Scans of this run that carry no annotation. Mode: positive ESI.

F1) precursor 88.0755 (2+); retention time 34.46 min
60.0446(0.02),70.0652(0.31),71.0491(0.02),71.0685(0.03),72.9980(0.03),88.0756(1.00)

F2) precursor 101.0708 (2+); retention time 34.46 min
53.0025(0.06),55.0545(0.31),56.0498(0.08),57.0702(1.00),59.0494(0.07),59.0606(0.43),60.0446(0.11),72.0808(0.05),83.0491(0.03),101.0709(0.09),119.0189(0.28)

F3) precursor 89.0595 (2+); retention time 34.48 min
55.0544(0.03),58.0290(0.23),63.2100(0.03),66.6058(0.02),67.6048(0.03),71.0684(0.03),72.0443(0.08),72.0807(0.21),77.8280(0.03),80.7323(0.03),89.0596(1.00),92.9489(0.03),93.7289(0.03),96.9993(0.03)

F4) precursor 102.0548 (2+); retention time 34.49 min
56.0498(1.00),57.0702(0.04),58.0735(0.04),60.0446(0.07),74.0600(0.04),84.0443(0.27),102.0549(0.17)

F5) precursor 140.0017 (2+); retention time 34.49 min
56.9650(0.19),98.9753(1.00),116.9858(0.96),134.9964(0.56),153.0068(0.06)

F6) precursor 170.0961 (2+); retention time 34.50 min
59.0606(0.02),68.0495(0.02),70.0652(0.04),92.0494(0.08),93.0572(0.07),111.0916(0.30),170.0964(1.00),175.9720(0.01)

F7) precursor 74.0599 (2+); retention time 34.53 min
56.0498(0.17),57.0338(0.31),74.0600(1.00)

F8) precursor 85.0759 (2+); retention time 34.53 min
50.5863(0.01),56.0496(0.02),57.0701(0.02),57.4249(0.02),58.0654(0.14),59.1494(0.02),61.5878(0.01),67.0543(0.14),68.0495(0.35),73.9295(0.02),77.3540(0.01),80.4324(0.02),85.0759(1.00)

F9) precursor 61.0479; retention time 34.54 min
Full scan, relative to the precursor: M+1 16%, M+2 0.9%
61.0416(0.18),61.0479(1.00)

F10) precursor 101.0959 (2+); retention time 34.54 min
53.0025(0.07),55.0545(0.34),56.0498(0.08),57.0701(1.00),59.0494(0.07),59.0606(0.47),60.0446(0.12),72.0808(0.06),84.0444(0.04),119.0189(0.26)

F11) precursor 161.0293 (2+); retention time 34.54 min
87.0440(0.10),101.0083(0.16),119.0189(1.00),120.0194(0.03),133.0647(0.06),137.0294(0.32),143.0353(0.06),161.0297(0.04),179.0399(0.06)

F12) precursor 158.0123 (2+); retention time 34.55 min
56.9650(0.07),98.9753(1.00),116.9719(0.13),116.9858(0.95),134.9964(0.51),152.9692(0.04),153.0069(0.06)

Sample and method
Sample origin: Mus musculus
Acquired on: Thermo Exactive Plus Orbitrap
Treatment: cystine starvation plus LPS
Time: 9 h
Material: bone marrow-derived macrophages
Method: HILIC, positive mode
Genotype: wild type
Sample: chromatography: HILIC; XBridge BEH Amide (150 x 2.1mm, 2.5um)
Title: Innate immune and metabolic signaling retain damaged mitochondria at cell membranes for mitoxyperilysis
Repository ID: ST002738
